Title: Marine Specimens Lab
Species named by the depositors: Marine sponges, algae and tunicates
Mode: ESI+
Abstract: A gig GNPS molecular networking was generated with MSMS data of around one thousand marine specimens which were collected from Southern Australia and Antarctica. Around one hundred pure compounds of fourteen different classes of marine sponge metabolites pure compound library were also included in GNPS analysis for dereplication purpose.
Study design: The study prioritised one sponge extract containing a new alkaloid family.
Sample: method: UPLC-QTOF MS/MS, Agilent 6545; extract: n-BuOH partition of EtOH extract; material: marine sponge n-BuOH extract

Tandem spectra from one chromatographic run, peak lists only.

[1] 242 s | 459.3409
[62.9821:0.38,69.0656:0.42,88.1079:0.40,93.0636:1.00,119.0843:0.57,125.0936:0.66,138.0624:0.33,179.0704:0.50,211.0936:0.35,217.1453:0.34]

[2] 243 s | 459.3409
[57.0314:0.72,88.0779:0.54,93.0672:0.68,95.0851:0.91,105.0688:1.00,133.0983:0.68,160.0347:0.67,163.1440:0.57,170.0552:0.90,375.3736:0.65]

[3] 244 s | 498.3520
[69.0699:0.07,81.0696:0.09,105.0724:0.06,107.0860:0.09,249.1453:0.09,332.2292:0.06,333.7172:0.08,465.3827:0.06,480.3487:0.09,498.3547:1.00]

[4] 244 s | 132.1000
[51.0201:0.08,58.0647:1.00,59.0680:0.11,60.0789:0.08,65.0390:0.04,77.0374:0.18,79.0528:0.05,92.0473:0.02,123.9107:0.03]

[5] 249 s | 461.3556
[113.0187:0.49,147.1153:0.51,153.0706:0.30,241.1148:0.54,256.1397:1.00,268.0192:0.31,344.3217:0.17,381.3123:0.17,409.2744:0.27,461.3528:0.18]

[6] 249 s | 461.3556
[86.0995:0.10,131.0873:0.07,136.0733:0.38,191.1090:0.15,220.1457:0.07,241.1130:0.18,256.1436:1.00,257.1556:0.10,409.3365:0.14,421.2328:0.16]

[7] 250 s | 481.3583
[57.0678:0.18,97.0624:0.19,132.0770:0.13,177.1277:0.12,300.1916:0.56,301.1969:1.00,302.2019:0.12,352.2599:0.16,417.2676:0.14,481.3620:0.46]

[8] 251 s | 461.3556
[81.0725:0.34,92.0480:0.44,105.0672:0.63,137.1382:1.00,151.0821:0.73,166.0590:0.32,194.1511:0.30,256.1375:0.68,351.1264:0.30,443.3599:0.32]

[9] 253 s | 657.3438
[59.0488:0.04,73.0473:0.05,267.0774:0.21,268.0775:0.07,295.0697:1.00,296.0735:0.27,297.0848:0.19,385.2623:0.05,386.2725:0.04,657.3441:0.12]

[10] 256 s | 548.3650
[57.0317:0.06,87.0455:0.12,88.1144:0.10,94.0655:0.09,181.0853:0.06,236.1103:0.28,237.1059:0.12,292.1680:0.24,434.2605:0.06,548.3701:1.00]

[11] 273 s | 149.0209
[51.0219:0.14,53.0391:0.07,65.0402:1.00,66.0426:0.03,68.0480:0.10,69.0691:0.05,77.0401:0.07,91.0583:0.10,111.0909:0.09]

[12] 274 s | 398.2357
[117.0685:0.14,122.0592:0.14,135.0765:0.12,144.0784:0.17,145.1003:0.12,164.0735:0.13,181.1011:0.13,214.1572:0.22,291.1304:0.16,398.2401:1.00]

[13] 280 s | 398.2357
[81.0667:0.10,100.0736:0.10,105.0683:0.20,135.0776:0.16,141.0625:0.13,149.0616:0.24,267.1274:0.11,313.1871:0.15,383.2003:0.10,398.2377:1.00]

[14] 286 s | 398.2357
[57.0707:0.16,98.0851:0.09,105.0695:0.08,112.0943:0.13,112.1100:0.07,144.0773:0.07,183.1190:0.06,196.0817:0.05,327.2048:0.09,398.2374:1.00]

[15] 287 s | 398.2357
[55.0533:0.09,120.0774:0.10,137.0685:0.11,154.0839:0.22,189.1709:0.11,204.0580:0.14,225.0091:0.10,283.1156:0.10,383.2089:0.14,398.2369:1.00]

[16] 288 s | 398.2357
[53.0001:0.10,68.0600:0.04,73.0255:0.11,95.0491:0.04,108.0791:0.06,142.0685:0.16,144.0409:0.07,276.1179:0.08,353.2402:0.16,398.2384:1.00]

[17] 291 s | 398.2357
[58.0650:0.12,60.9696:0.06,79.0524:0.14,87.0463:0.05,106.0646:0.12,167.0766:0.05,239.0974:0.07,330.3017:0.05,344.3302:0.07,398.2392:1.00]

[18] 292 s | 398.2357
[72.0804:0.55,89.0560:0.53,91.0492:0.94,147.1123:0.88,158.0544:0.40,169.1013:1.00,270.1415:0.45,328.2564:0.38,330.2829:0.52,382.0514:0.47]

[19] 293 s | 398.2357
[82.0709:0.09,105.0659:0.07,113.0583:0.06,121.0848:0.06,123.0465:0.08,132.0785:0.07,166.1232:0.10,203.1636:0.07,233.2283:0.07,398.2402:1.00]

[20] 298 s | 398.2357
[55.0513:0.12,81.0701:0.22,90.9773:0.15,91.0532:0.14,123.1154:0.24,143.0846:0.09,144.0760:0.10,295.1862:0.11,315.1582:0.16,398.2362:1.00]

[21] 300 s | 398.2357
[73.0268:1.00,79.0563:0.98,85.9993:0.49,91.0538:0.31,105.0701:0.53,173.0612:0.23,181.0993:0.47,311.3071:0.15,341.1874:0.12,353.2259:0.72]

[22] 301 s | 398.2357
[77.0386:0.27,116.0484:0.07,117.0662:0.16,121.1008:0.09,269.2228:0.09,295.1929:0.03,297.2203:0.06,313.1913:0.12,344.3375:0.19,398.2383:1.00]

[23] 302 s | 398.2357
[84.0855:1.00,88.1104:0.34,109.0693:0.10,151.1174:0.51,185.1261:0.13,230.1514:0.42,254.1146:0.06,341.0447:0.10,344.3238:0.33,357.1898:0.40]

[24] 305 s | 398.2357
[71.0472:0.17,76.0740:0.22,93.0668:0.11,95.0482:0.13,95.0832:0.14,147.1179:0.19,171.0743:0.16,218.0761:0.09,383.2087:0.11,398.2388:1.00]

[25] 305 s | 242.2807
[57.0686:1.00,58.0721:0.17,114.0887:0.34,174.8652:0.09,186.0926:0.07,211.0834:0.11]

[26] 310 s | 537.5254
[61.0749:0.14,81.0434:0.04,144.0298:0.06,187.1456:0.09,279.0028:0.06,281.2932:0.13,282.2775:1.00,283.2790:0.43,300.3078:0.04,387.1288:0.06]

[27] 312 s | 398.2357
[56.0487:0.10,172.0871:0.06,283.1091:0.04,313.1853:0.04,398.2394:1.00]

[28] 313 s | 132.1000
[58.0652:1.00,59.0680:0.11,62.9284:0.03,90.0465:0.03,104.0454:0.07]

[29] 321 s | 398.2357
[62.9840:0.06,81.0708:0.05,91.0578:0.12,230.1264:0.10,242.1185:0.18,295.1795:0.08,329.1779:0.03,368.2954:0.04,394.3664:0.19,398.2388:1.00]

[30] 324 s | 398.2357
[91.0570:0.11,109.0639:0.17,131.0846:0.15,146.0961:0.15,195.9936:0.17,266.0949:0.04,313.1732:0.05,385.9444:0.05,398.2415:1.00]

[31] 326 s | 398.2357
[81.0348:0.07,91.0540:0.85,97.0610:0.28,133.0996:0.35,182.1533:0.40,311.1937:0.08,331.1514:0.10,372.1328:0.10,382.2057:0.20,398.2398:1.00]

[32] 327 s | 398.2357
[91.0527:0.84,95.0096:0.24,129.9857:0.17,137.0571:0.11,296.1892:0.12,324.2660:0.26,340.0897:0.14,353.2933:0.14,383.2129:0.15,398.2403:1.00]

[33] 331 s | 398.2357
[74.0296:0.49,79.0126:0.94,91.0523:0.38,134.0957:0.83,145.0969:0.65,182.9746:0.76,219.0943:1.00,295.1893:0.13,326.2529:0.47,342.1211:0.50]

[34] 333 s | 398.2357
[91.0550:0.09,105.0690:0.14,131.0654:0.05,184.0796:0.13,195.9993:0.18,207.1738:0.04,223.1481:0.07,314.1607:0.04,315.2451:0.05,398.2414:1.00]

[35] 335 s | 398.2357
[91.0580:1.00,131.0711:0.96,173.1176:0.36,286.2491:0.64,315.1177:0.57,336.1670:0.54,372.1775:0.60]

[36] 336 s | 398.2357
[70.0669:0.15,73.0162:0.14,91.0537:0.20,137.0581:0.25,184.1704:0.13,195.9970:0.13,236.0966:0.10,255.1219:0.10,329.1773:0.10,398.2413:1.00]

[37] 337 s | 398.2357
[62.9809:0.05,72.0854:0.07,73.0282:0.10,91.0520:0.07,122.0674:0.12,184.8872:0.13,195.9946:0.13,237.1396:0.04,269.0341:0.04,398.2413:1.00]

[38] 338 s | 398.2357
[90.9799:0.29,91.0537:1.00,95.0850:0.46,340.2222:0.26,384.2162:0.25]

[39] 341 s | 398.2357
[91.0564:0.07,133.0588:0.22,136.1187:0.09,142.0842:0.13,195.9981:0.09,257.1200:0.05,260.0655:0.05,288.1230:0.06,382.2118:0.05,398.2407:1.00]

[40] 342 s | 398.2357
[64.9754:0.06,91.0538:0.13,129.9890:0.07,130.0707:0.09,169.1002:0.08,226.0995:0.05,266.9911:0.04,298.1755:0.03,313.1792:0.05,398.2382:1.00]

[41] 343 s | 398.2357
[53.0399:0.04,129.9885:0.10,131.0828:0.04,188.1166:0.12,206.1102:0.09,311.3026:0.04,383.2135:0.05,398.2410:1.00]

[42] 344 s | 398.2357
[55.0516:0.36,71.0861:0.49,91.0527:1.00,144.0833:0.17,194.1066:0.26,292.2192:0.22,295.1982:0.27,330.2647:0.12,340.2982:0.12,381.2459:0.13]

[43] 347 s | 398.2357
[84.9664:0.15,97.0672:0.08,111.0837:0.06,166.9677:0.07,237.1239:0.03,255.1224:0.08,297.1725:0.04,325.9490:0.11,353.2219:0.04,398.2395:1.00]

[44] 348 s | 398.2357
[73.0273:0.05,83.0471:0.24,91.0554:0.16,124.8802:0.11,193.1732:0.24,221.1311:0.08,313.1733:0.06,384.9463:0.13,389.0973:0.03,398.2414:1.00]

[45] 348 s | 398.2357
[91.0538:0.22,94.0630:0.14,109.1026:0.07,169.0984:0.10,195.1530:0.13,253.1404:0.06,358.1823:0.08,382.2115:0.07,383.2122:0.07,398.2403:1.00]

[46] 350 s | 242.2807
[57.0712:1.00,58.0625:0.31,81.0690:0.22,82.0632:0.54,142.1553:0.14,150.0983:0.40,157.0894:0.29,205.9297:0.14,227.0770:0.22]

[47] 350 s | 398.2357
[67.9378:0.15,69.0682:0.35,82.0366:0.40,87.0438:0.14,91.0539:1.00,95.0833:0.44,121.0602:0.87,123.0395:0.79,159.1039:0.31,175.1454:0.35]

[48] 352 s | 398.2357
[90.9744:0.07,91.0509:0.16,113.0235:0.07,168.0007:0.09,218.0924:0.07,315.1848:0.10,353.2286:0.07,382.2056:0.06,383.2276:0.06,398.2397:1.00]

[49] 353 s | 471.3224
[59.0581:1.00,123.0980:0.13,156.0840:0.22,188.0325:0.45,203.0623:0.30,357.1968:0.18,385.2464:0.26,425.2815:0.37,427.2768:0.20,471.3258:0.72]

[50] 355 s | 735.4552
[59.0489:0.21,142.1259:0.14,154.0791:0.19,158.1163:0.22,168.0700:0.14,174.0120:0.18,198.0855:0.37,351.1340:0.16,411.2627:0.14,735.4573:1.00]

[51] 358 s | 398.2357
[67.0150:0.65,91.0539:0.37,95.0833:0.94,135.0789:1.00,140.0482:0.84,143.0722:0.94,170.0622:0.93,308.1944:0.36,313.1787:0.36,325.0751:0.51]

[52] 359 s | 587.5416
[193.0329:0.39,277.1970:0.08,407.1999:0.05,545.3185:0.10,561.2346:0.15,587.5444:1.00]

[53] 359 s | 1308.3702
[87.0418:0.34,154.0791:0.08,213.0677:0.09,285.1038:0.10,492.3225:0.08,1009.5881:0.06,1243.1204:0.09,1284.8790:0.05,1285.3650:0.05,1308.3810:1.00]

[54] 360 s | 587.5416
[89.0582:0.27,97.0652:0.34,309.1240:0.15,394.0446:0.23,429.2693:0.21,447.2148:0.16,521.2446:0.27,561.2395:0.20,565.8995:0.18,587.5488:1.00]

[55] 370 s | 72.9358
[55.9325:1.00,72.9367:0.12]

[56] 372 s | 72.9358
[55.9332:1.00,56.9414:0.14,57.3503:0.05]

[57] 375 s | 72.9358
[53.9404:0.24,55.9343:1.00,56.1187:0.08,72.9363:0.59]

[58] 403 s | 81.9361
[54.9452:0.06,55.9337:1.00,55.9535:0.15,56.0566:0.05,68.0483:0.17]
